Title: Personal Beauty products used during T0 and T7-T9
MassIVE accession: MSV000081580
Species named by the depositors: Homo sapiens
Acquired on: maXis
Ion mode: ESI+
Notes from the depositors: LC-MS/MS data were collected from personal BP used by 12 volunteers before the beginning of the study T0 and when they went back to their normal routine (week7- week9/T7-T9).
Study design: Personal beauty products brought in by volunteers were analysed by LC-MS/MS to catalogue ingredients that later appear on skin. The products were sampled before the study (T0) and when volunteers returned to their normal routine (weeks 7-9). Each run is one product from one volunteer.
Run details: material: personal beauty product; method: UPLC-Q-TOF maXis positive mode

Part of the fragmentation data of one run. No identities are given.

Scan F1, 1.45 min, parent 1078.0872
125.912:242 154.104:258 156.880:185 157.084:999 158.088:375 159.061:161 249.148:169 294.078:149 458.163:218 466.258:145 576.682:129 646.930:141 660.016:121 714.143:250 796.645:165 857.588:165 922.016:129 929.297:109 944.003:222 1005.945:173 1053.139:137 1061.809:137

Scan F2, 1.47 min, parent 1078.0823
154.094:98 157.083:999 157.127:116 158.087:137 159.079:122 198.107:112 249.133:59 374.158:31 464.979:75 691.340:75 695.953:86 751.935:55 826.318:102 943.993:73 1016.877:24 1033.043:29 1033.113:57

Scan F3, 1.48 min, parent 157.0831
146.941:178 157.085:999

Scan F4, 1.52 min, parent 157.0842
82.025:316 111.009:307 111.080:145 133.048:280 134.054:59 139.962:240 140.968:271 142.825:303 147.054:280 157.083:999

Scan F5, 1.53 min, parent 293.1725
101.056:189 123.042:226 124.903:211 133.050:200 157.012:207 157.052:829 161.057:162 167.971:177 179.073:441 203.094:501 204.103:204 226.017:170 231.085:241 233.074:204 237.070:234 255.082:166 273.015:177 275.254:177 275.286:253 277.124:275 278.127:245 293.175:999

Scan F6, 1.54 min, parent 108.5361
87.001:264 98.509:999

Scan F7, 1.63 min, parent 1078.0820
156.947:142 157.084:999 159.189:235 249.139:75 388.996:182 457.112:284 494.445:142 524.802:222 605.725:151 662.838:142 745.267:160 747.651:133 804.356:200 809.959:258 823.224:142 840.926:204 876.755:146 900.799:120 943.990:346 970.592:138 1015.995:129 1060.701:107

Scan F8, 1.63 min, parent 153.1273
93.032:419 97.063:545 107.048:384 113.064:461 130.036:461 130.981:370 134.986:77 135.120:454 153.129:999

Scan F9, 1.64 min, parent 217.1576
102.970:395 105.032:172 115.082:568 129.070:999 146.010:460 147.083:237 159.137:273 163.108:410 163.152:280 175.044:251 175.987:345 194.098:280 201.191:431 217.160:338

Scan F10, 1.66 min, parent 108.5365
86.508:331 90.948:284 97.515:374 98.512:999 99.785:175 100.783:28

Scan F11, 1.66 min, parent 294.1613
107.069:308 111.980:240 125.099:320 128.107:188 157.014:251 157.048:999 158.048:274 176.019:400 185.038:331 203.092:371 203.121:263 204.092:337 208.974:263 220.256:342 220.905:160 224.882:303 235.047:211 269.900:245 271.045:171 277.130:240 290.702:251 290.770:217

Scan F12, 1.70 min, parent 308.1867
122.095:343 129.054:335 161.023:160 161.061:802 164.957:401 189.172:335 206.162:241 218.002:452 238.078:211 249.143:999 277.157:452 281.102:357 296.911:335

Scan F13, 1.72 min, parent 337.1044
159.024:178 212.005:100 215.050:164 219.051:228 222.130:55 223.124:224 228.195:201 239.245:210 254.052:32 278.903:196 283.066:274 291.126:205 293.170:301 295.160:178 303.303:178 314.142:379 316.347:55 319.278:342 335.099:169 335.125:178 337.106:999

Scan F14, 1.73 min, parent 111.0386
77.997:876 88.022:999 95.935:92 97.030:922 99.012:907

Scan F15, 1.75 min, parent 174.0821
101.016:558 106.990:534 113.062:627 128.017:511 145.060:569 156.967:197 158.005:523 160.073:465 164.075:523 172.083:999

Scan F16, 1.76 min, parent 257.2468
76.073:400 135.118:406 161.091:313 189.127:999 189.158:300 220.223:260 221.189:273 226.181:433 228.895:306 233.074:333 233.156:360 240.168:360

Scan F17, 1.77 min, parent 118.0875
118.086:999

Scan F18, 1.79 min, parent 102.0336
79.016:999 84.962:354 88.023:435 91.028:317 96.905:290 97.026:59

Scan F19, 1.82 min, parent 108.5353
86.006:371 89.507:524 97.511:539 98.512:999 101.532:387

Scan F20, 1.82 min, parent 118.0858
99.169:52 118.088:999

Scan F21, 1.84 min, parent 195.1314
103.075:452 116.000:347 116.020:463 135.041:589 136.884:589 137.040:557 151.110:273 162.034:778 170.968:442 172.986:326 175.998:610 179.089:336 180.093:431 181.950:336 192.103:999

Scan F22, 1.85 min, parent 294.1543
101.056:230 105.015:314 115.041:523 116.043:377 157.051:999 158.053:251 159.051:298 160.905:173 203.094:350 207.065:309 211.043:288 216.039:214 225.903:282 226.109:298 231.087:298 235.054:220 253.067:220 254.917:277 275.227:288 275.260:220 276.204:241 277.132:303

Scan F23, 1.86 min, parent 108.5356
87.003:999 88.026:369 90.946:400 96.011:622 99.020:492

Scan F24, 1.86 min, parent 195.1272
97.992:576 133.097:684 135.041:434 136.074:489 144.964:206 151.007:652 151.112:141 154.049:65 160.076:739 169.047:706 172.103:282 181.095:999 183.087:825

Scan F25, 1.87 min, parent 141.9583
82.025:924 88.026:999 106.943:622

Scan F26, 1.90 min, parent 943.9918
224.909:273 249.154:249 288.112:119 470.207:184 477.199:259 497.283:268 498.858:333 537.171:134 574.893:94 671.048:184 674.353:149 705.145:184 744.768:50 745.435:219 812.705:199 820.113:30 910.857:154 925.815:219 943.991:999

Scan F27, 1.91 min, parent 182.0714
79.109:157 97.967:182 97.992:321 98.059:121 100.045:285 113.966:660 127.977:272 128.932:418 137.124:242 141.962:642 145.993:442 155.070:188 156.022:151 158.976:381 159.972:999 163.073:254 165.054:260 177.975:339 180.195:157

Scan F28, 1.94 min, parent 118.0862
99.694:342 118.087:999

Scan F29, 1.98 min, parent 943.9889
135.050:417 237.927:161 293.161:170 337.199:199 357.873:170 367.790:57 393.900:142 521.333:260 562.146:147 563.962:199 568.016:156 608.238:147 672.655:208 682.383:28 739.141:241 752.459:166 753.108:90 753.435:57 842.414:237 868.562:213 943.996:999

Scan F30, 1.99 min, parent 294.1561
157.010:214 157.050:999 161.920:76 185.044:481 200.965:209 203.087:290 210.861:62 213.078:233 214.077:266 216.022:152 229.030:62 231.085:243 235.209:181 254.955:162 271.198:262 273.130:205 273.166:166 275.250:214 277.130:214 277.935:285

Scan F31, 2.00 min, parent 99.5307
98.878:380 99.042:999

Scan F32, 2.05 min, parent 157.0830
125.892:265 129.016:212 133.048:159 145.026:201 147.088:299 157.083:999

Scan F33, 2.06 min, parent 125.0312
106.993:537 113.035:537 125.028:999

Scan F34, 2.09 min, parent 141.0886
82.023:652 95.086:398 97.988:339 109.063:525 116.967:305 128.044:500 132.874:584 141.088:999

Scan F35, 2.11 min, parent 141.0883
80.943:229 92.072:133 97.991:250 100.026:225 109.034:304 110.942:162 111.044:337 116.968:470 118.053:241 118.965:108 123.110:96 124.023:175 126.958:229 128.952:146 129.058:333 134.015:229 136.847:50 141.088:999

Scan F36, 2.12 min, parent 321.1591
101.092:232 175.068:227 182.914:272 183.056:80 186.925:250 193.099:129 203.058:272 220.046:174 221.071:999 223.076:156 229.199:85 239.081:277 277.209:263 279.146:152 321.158:317

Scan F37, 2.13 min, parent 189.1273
133.057:265 143.996:412 148.972:265 149.944:265 156.087:370 167.975:321 171.116:405 172.032:419 175.068:412 183.974:300 189.131:999

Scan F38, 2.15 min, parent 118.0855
117.970:366 118.086:999

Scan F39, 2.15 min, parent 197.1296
110.045:313 119.928:489 129.077:401 137.133:333 147.084:517 154.976:251 156.090:999 158.010:482 175.063:353 179.065:292 179.094:197 188.126:578 197.128:353

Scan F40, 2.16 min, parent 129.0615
105.038:999 113.962:622 118.054:883

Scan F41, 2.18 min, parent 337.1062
171.144:135 191.055:169 203.102:214 209.829:180 211.043:173 219.056:233 231.087:150 235.057:184 235.960:214 255.025:199 273.120:195 277.190:210 278.187:225 280.216:192 299.090:169 314.141:195 314.169:229 314.850:195 315.157:173 316.174:210 321.342:139 337.106:999

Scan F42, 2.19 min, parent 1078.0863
154.096:139 157.083:999 158.088:130 158.108:104 249.151:93 293.167:106 477.972:104 500.880:68 518.903:84 567.050:88 579.789:88 603.995:108 663.565:104 685.045:79 691.298:123 743.992:68 748.946:75 901.557:93 922.993:68 925.676:73 1005.926:73 1052.933:79

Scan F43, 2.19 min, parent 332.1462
105.032:302 130.054:283 139.906:415 148.960:94 149.059:999 150.061:396 179.001:390 195.118:320 203.053:220 223.124:232 249.255:195 271.195:126 272.188:352 274.193:289 292.974:170 293.174:270 294.030:82 297.871:258 305.731:163 324.085:170

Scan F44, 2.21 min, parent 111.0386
86.999:746 88.020:999 97.028:972 99.013:999 109.017:879

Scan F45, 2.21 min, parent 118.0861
116.962:226 117.554:402 118.087:999

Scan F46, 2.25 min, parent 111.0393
82.065:547 87.005:890 96.008:999 99.015:780 108.015:753

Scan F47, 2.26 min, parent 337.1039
151.100:325 190.083:116 194.078:306 199.068:204 237.067:160 249.023:204 272.208:320 291.120:194 295.173:175 298.125:223 313.173:82 314.138:150 317.066:199 333.174:194 335.140:170 335.387:73 337.102:999

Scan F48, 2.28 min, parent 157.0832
83.047:157 127.005:123 129.017:160 139.075:39 153.003:160 157.083:999

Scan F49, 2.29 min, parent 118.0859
89.088:94 118.086:999

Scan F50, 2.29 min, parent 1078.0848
154.094:598 157.083:999 158.078:78 159.087:186 215.068:206 233.116:145 263.121:192 293.165:165 442.901:132 446.989:203 510.258:142 521.134:142 595.499:199 607.934:216 624.610:172 627.047:132 661.197:142 705.811:115 802.880:98 921.146:128 945.011:142 953.249:81

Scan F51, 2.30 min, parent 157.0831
97.986:126 115.035:179 115.964:170 125.012:182 131.879:182 139.079:116 142.052:148 157.083:999

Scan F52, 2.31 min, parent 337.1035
151.091:266 154.049:238 157.057:400 186.095:178 188.964:206 195.939:143 204.851:202 222.985:206 255.102:190 270.839:143 273.121:166 275.151:202 279.070:412 291.130:170 295.170:155 295.194:234 306.225:234 308.976:170 314.146:230 319.293:139 329.133:214 337.102:999

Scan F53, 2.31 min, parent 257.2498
83.085:321 92.933:327 108.957:407 162.067:339 168.144:302 189.131:327 192.829:68 214.130:74 227.145:185 239.153:290 241.143:351 241.229:271 255.197:136 257.246:999

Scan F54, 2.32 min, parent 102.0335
79.020:999 85.032:666 88.024:746 97.028:712

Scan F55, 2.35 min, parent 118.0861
107.516:247 118.086:999

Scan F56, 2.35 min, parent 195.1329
107.087:544 109.105:603 116.033:940 131.017:999 137.094:764 140.012:676 152.941:632 170.976:823 174.088:749 177.123:411 177.979:926 182.087:955 183.094:720 185.082:867

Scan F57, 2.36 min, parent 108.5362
87.003:999 89.939:391 90.948:505 96.009:453

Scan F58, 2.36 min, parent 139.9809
82.025:349 84.957:277 85.964:289 102.969:355 116.964:319 118.046:349 121.975:253 139.982:999

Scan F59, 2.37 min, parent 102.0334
79.019:552 88.024:999 89.023:343 90.018:263 97.028:343 100.030:333

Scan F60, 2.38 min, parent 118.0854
99.922:143 100.026:244 111.005:195 118.085:999
